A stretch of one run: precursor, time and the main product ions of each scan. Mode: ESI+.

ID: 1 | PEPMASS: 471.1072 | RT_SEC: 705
116.0517; 54 | 117.0519; 8 | 118.0481; 8 |
129.9823; 7 | 132.0996; 7 | 134.9991; 9 |
172.1138; 100 | 173.1176; 24 | 189.0151; 7 |
214.0869; 8 | 258.9525; 8 | 268.0254; 9 |
270.9817; 8 | 316.9568; 13 | 318.7793; 8 |
385.1812; 9 | 451.3600; 8 | 454.2335; 9

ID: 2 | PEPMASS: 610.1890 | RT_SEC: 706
147.0634; 29 | 149.0433; 29 | 221.0828; 37 |
223.0817; 15 | 239.0916; 30 | 240.0958; 17 |
266.9992; 19 | 267.9983; 12 | 281.0474; 27 |
282.0459; 18 | 285.0090; 21 | 286.0077; 14 |
299.0604; 19 | 300.0558; 12 | 355.0684; 100 |
356.0698; 43 | 357.0672; 34 | 400.9838; 18

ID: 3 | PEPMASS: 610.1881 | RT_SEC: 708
147.0654; 16 | 149.0452; 18 | 221.0823; 20 |
222.0804; 17 | 239.0972; 21 | 266.9990; 25 |
267.2821; 11 | 281.0491; 17 | 285.0085; 29 |
299.0607; 22 | 355.0709; 100 | 356.0690; 34 |
357.0664; 29 | 358.0533; 12 | 359.0221; 14 |
400.9985; 13 | 401.9819; 12 | 415.0365; 20

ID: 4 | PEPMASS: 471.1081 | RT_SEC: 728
116.0508; 74 | 117.0561; 21 | 118.0457; 11 |
119.0506; 10 | 127.1117; 9 | 128.1378; 8 |
129.9826; 9 | 160.1092; 9 | 172.1143; 100 |
173.1177; 28 | 174.1173; 20 | 197.0135; 9 |
205.1409; 11 | 218.0714; 8 | 283.1700; 10 |
316.1284; 9 | 323.1508; 11 | 469.3137; 10

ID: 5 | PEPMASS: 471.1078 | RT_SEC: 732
116.0540; 62 | 122.0931; 9 | 128.1436; 10 |
172.1152; 100 | 173.1207; 9 | 213.2243; 10 |
218.0754; 9 | 220.0564; 11 | 226.1610; 8 |
236.9830; 8 | 268.0280; 13 | 270.0208; 9 |
286.0434; 10 | 326.8094; 9 | 337.1584; 10 |
393.7191; 9 | 466.2928; 8 | 471.1060; 15

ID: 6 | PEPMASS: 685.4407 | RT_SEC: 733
133.0870; 4 | 216.9254; 5 | 221.1817; 6 |
226.1578; 5 | 235.9338; 5 | 238.9032; 7 |
257.2725; 5 | 264.2641; 5 | 289.2442; 6 |
361.7819; 5 | 429.1007; 7 | 496.3342; 4 |
609.3969; 5 | 627.4121; 4 | 665.4662; 5 |
678.1553; 4 | 680.5761; 4 | 685.4368; 100

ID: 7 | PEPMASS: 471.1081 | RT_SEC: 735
116.0535; 75 | 128.1455; 9 | 129.9872; 10 |
172.1143; 100 | 173.1102; 9 | 173.1272; 11 |
174.1091; 18 | 202.0679; 11 | 210.0729; 9 |
241.1397; 8 | 270.9819; 10 | 286.0364; 15 |
298.9879; 8 | 299.0566; 9 | 318.1940; 8 |
359.2586; 10 | 381.8087; 11 | 453.3526; 8

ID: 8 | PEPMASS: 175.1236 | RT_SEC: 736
117.0570; 17 | 118.0637; 15 | 122.0987; 15 |
131.0639; 13 | 133.0887; 12 | 134.0931; 13 |
144.0752; 13 | 145.0746; 55 | 146.0833; 20 |
147.0839; 14 | 147.1055; 20 | 157.0839; 16 |
158.0920; 34 | 159.0906; 98 | 160.0988; 100 |
161.1001; 24 | 173.1084; 17 | 175.1207; 52

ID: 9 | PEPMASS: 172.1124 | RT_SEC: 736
105.0725; 16 | 115.0533; 36 | 116.0555; 16 |
117.0526; 24 | 118.0609; 15 | 128.0462; 14 |
128.0623; 41 | 144.0836; 18 | 145.0743; 35 |
146.0858; 32 | 154.0647; 20 | 155.0591; 21 |
157.0874; 82 | 158.0936; 38 | 159.0914; 100 |
160.0977; 38 | 170.0945; 34 | 172.1116; 57

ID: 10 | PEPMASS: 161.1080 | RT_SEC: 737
62.9215; 8 | 91.0525; 13 | 103.0270; 9 |
105.0474; 10 | 108.0796; 9 | 117.0604; 19 |
118.0620; 12 | 120.0768; 16 | 128.0510; 9 |
131.0596; 18 | 132.0814; 19 | 133.0775; 8 |
135.1203; 10 | 144.0744; 14 | 145.0746; 65 |
146.0824; 100 | 159.0923; 14 | 161.1055; 61

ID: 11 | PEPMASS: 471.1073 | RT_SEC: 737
59.8921; 11 | 100.1127; 14 | 116.0525; 27 |
128.1423; 14 | 158.9666; 9 | 171.8452; 8 |
172.1134; 100 | 173.1170; 8 | 174.1131; 9 |
193.0753; 9 | 208.0742; 8 | 218.0629; 8 |
246.9651; 10 | 270.0284; 9 | 286.0347; 15 |
329.2506; 9 | 388.2085; 9 | 469.3972; 9

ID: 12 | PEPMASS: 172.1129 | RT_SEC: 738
78.0594; 12 | 91.0552; 13 | 105.0667; 20 |
115.0540; 31 | 116.0613; 18 | 127.0537; 22 |
128.0581; 19 | 142.0628; 21 | 144.0763; 23 |
145.0793; 12 | 154.0749; 11 | 155.0579; 40 |
156.0789; 46 | 157.0871; 36 | 158.0943; 37 |
159.0905; 100 | 160.0983; 63 | 168.0767; 12

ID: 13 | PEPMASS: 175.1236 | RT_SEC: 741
104.0536; 11 | 107.0668; 10 | 118.0667; 14 |
131.0612; 16 | 132.0714; 19 | 134.0950; 17 |
144.0709; 13 | 145.0764; 64 | 146.0962; 57 |
148.1149; 10 | 158.0972; 77 | 159.0926; 100 |
160.1000; 85 | 161.1022; 27 | 171.0936; 19 |
172.1104; 16 | 173.1055; 17 | 175.1208; 59

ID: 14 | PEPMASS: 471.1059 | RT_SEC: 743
107.0793; 11 | 116.0513; 95 | 122.0929; 11 |
128.1427; 11 | 129.9841; 13 | 172.1129; 100 |
173.1164; 30 | 174.1054; 12 | 174.1343; 13 |
200.0630; 13 | 200.9501; 13 | 265.9606; 12 |
288.0356; 21 | 325.1642; 11 | 358.2081; 12 |
469.3117; 13 | 469.3591; 11 | 469.4067; 12

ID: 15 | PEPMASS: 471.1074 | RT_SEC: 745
116.0524; 42 | 118.0523; 10 | 122.0904; 10 |
128.1408; 17 | 129.9913; 12 | 134.9999; 9 |
172.1141; 100 | 173.1174; 16 | 192.9341; 9 |
234.0275; 9 | 245.1335; 10 | 269.1316; 10 |
288.0435; 10 | 337.0948; 9 | 386.2667; 11 |
451.3680; 10 | 468.3586; 10 | 468.5222; 9

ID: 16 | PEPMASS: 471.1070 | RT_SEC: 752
116.0528; 100 | 117.0560; 9 | 118.0476; 9 |
123.1228; 11 | 128.1404; 11 | 129.9869; 13 |
172.1146; 92 | 173.1191; 34 | 218.0737; 9 |
243.1750; 9 | 270.0223; 10 | 284.2814; 9 |
286.0314; 10 | 286.9063; 9 | 288.0157; 9 |
330.1880; 10 | 395.2448; 9 | 455.1562; 10

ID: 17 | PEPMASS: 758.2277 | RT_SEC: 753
147.0659; 30 | 149.0423; 57 | 207.0310; 43 |
221.0817; 73 | 281.0476; 100 | 282.0467; 55 |
285.0104; 30 | 299.0572; 97 | 300.0640; 47 |
301.0551; 36 | 341.0216; 26 | 355.0650; 65 |
356.0684; 32 | 359.0251; 66 | 415.0359; 80 |
416.0378; 28 | 417.0366; 38 | 429.0826; 58

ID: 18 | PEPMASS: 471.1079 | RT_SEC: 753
116.0526; 83 | 118.0499; 12 | 124.1091; 13 |
128.1456; 30 | 172.1140; 100 | 173.1142; 24 |
174.1124; 14 | 193.1271; 16 | 216.8977; 17 |
226.9527; 14 | 264.8673; 12 | 268.0196; 12 |
270.0143; 13 | 286.0358; 12 | 321.3472; 14 |
387.3062; 14 | 402.1867; 18 | 469.3911; 12

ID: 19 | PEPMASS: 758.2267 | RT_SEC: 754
147.0643; 40 | 149.0430; 38 | 207.0275; 55 |
221.0828; 44 | 239.0921; 39 | 281.0507; 100 |
282.0533; 44 | 283.0545; 35 | 299.0603; 75 |
300.0629; 27 | 341.0175; 37 | 355.0680; 64 |
356.0677; 41 | 359.0292; 72 | 415.0381; 33 |
416.0336; 29 | 429.0877; 68 | 503.1091; 32

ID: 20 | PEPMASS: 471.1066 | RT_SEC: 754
107.9597; 11 | 116.0532; 75 | 117.0541; 17 |
132.9880; 12 | 135.0047; 9 | 172.1154; 100 |
173.1189; 26 | 225.1414; 9 | 286.0281; 9 |
288.0308; 9 | 304.0643; 11 | 327.1283; 10 |
363.2729; 9 | 385.1696; 11 | 396.1801; 11 |
423.1834; 9 | 444.3230; 10 | 469.2200; 9

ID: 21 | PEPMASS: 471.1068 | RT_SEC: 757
112.1089; 10 | 116.0527; 73 | 117.0604; 15 |
119.0506; 15 | 122.1014; 13 | 149.0944; 11 |
172.0797; 13 | 172.1153; 100 | 173.1159; 11 |
174.1048; 14 | 185.9731; 10 | 197.9694; 16 |
235.1210; 12 | 261.1202; 12 | 268.0234; 12 |
286.0421; 15 | 454.4450; 12 | 471.1044; 23

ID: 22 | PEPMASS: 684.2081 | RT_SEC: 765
147.0645; 26 | 149.0435; 44 | 208.0260; 38 |
221.0843; 52 | 225.0433; 28 | 239.0924; 24 |
281.0515; 65 | 285.0056; 22 | 299.0602; 43 |
341.0166; 87 | 342.0132; 41 | 355.0691; 100 |
357.0654; 39 | 359.0242; 53 | 360.0258; 28 |
361.0257; 28 | 429.0857; 62 | 430.0871; 37

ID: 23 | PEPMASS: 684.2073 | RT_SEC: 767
147.0663; 20 | 221.0839; 51 | 223.0631; 21 |
225.0432; 45 | 266.9942; 30 | 281.0443; 22 |
299.0612; 23 | 341.0152; 100 | 342.0160; 24 |
343.0135; 40 | 355.0669; 82 | 356.0677; 52 |
359.0252; 63 | 360.0250; 30 | 400.9795; 28 |
429.0866; 55 | 430.0892; 25 | 474.9943; 26

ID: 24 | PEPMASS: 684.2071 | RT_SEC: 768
149.0437; 20 | 207.0302; 26 | 221.0879; 46 |
223.0596; 21 | 239.0953; 38 | 240.0965; 38 |
281.0493; 20 | 285.0046; 22 | 295.0972; 22 |
299.0629; 30 | 341.0169; 88 | 342.0168; 33 |
355.0696; 100 | 356.0746; 27 | 359.0278; 63 |
429.0877; 48 | 430.0860; 36 | 489.0638; 20

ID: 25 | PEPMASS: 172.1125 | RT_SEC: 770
115.0521; 26 | 118.0647; 27 | 129.0679; 14 |
130.0672; 25 | 130.0959; 16 | 131.0582; 27 |
134.1006; 16 | 142.0632; 16 | 144.0694; 14 |
145.0746; 43 | 154.0652; 34 | 155.0602; 63 |
156.0815; 58 | 157.0849; 23 | 158.0936; 58 |
159.0936; 100 | 160.0981; 63 | 172.1141; 37

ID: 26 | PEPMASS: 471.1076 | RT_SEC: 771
116.0530; 80 | 117.0603; 11 | 128.1439; 10 |
129.1467; 13 | 129.9911; 14 | 134.9998; 11 |
155.0016; 11 | 172.1140; 100 | 173.1190; 24 |
197.9748; 10 | 200.8676; 12 | 216.1342; 12 |
239.1050; 11 | 286.0384; 10 | 287.0349; 13 |
323.8230; 11 | 429.2263; 12 | 471.1024; 16

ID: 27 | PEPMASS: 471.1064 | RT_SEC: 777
116.0531; 56 | 117.0542; 8 | 118.0458; 8 |
129.9890; 8 | 130.0321; 9 | 171.0169; 10 |
172.1140; 100 | 173.1065; 8 | 173.1248; 17 |
174.1113; 19 | 184.8871; 10 | 261.1652; 8 |
286.0218; 8 | 288.0300; 8 | 371.1499; 8 |
392.3530; 8 | 414.1732; 12 | 468.4662; 9

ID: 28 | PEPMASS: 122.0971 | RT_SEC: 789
92.0492; 15 | 93.0567; 9 | 106.0220; 5 |
106.0651; 100 | 107.0714; 45 | 108.0750; 11 |
109.1222; 4 | 120.0807; 9 | 122.0950; 6

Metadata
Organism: Homo sapiens
Mass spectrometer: maXis
Method: UPLC-MS/MS, maXis
Material: sputum
Dataset: CF and non-CF sputa UPLC-MS/MS
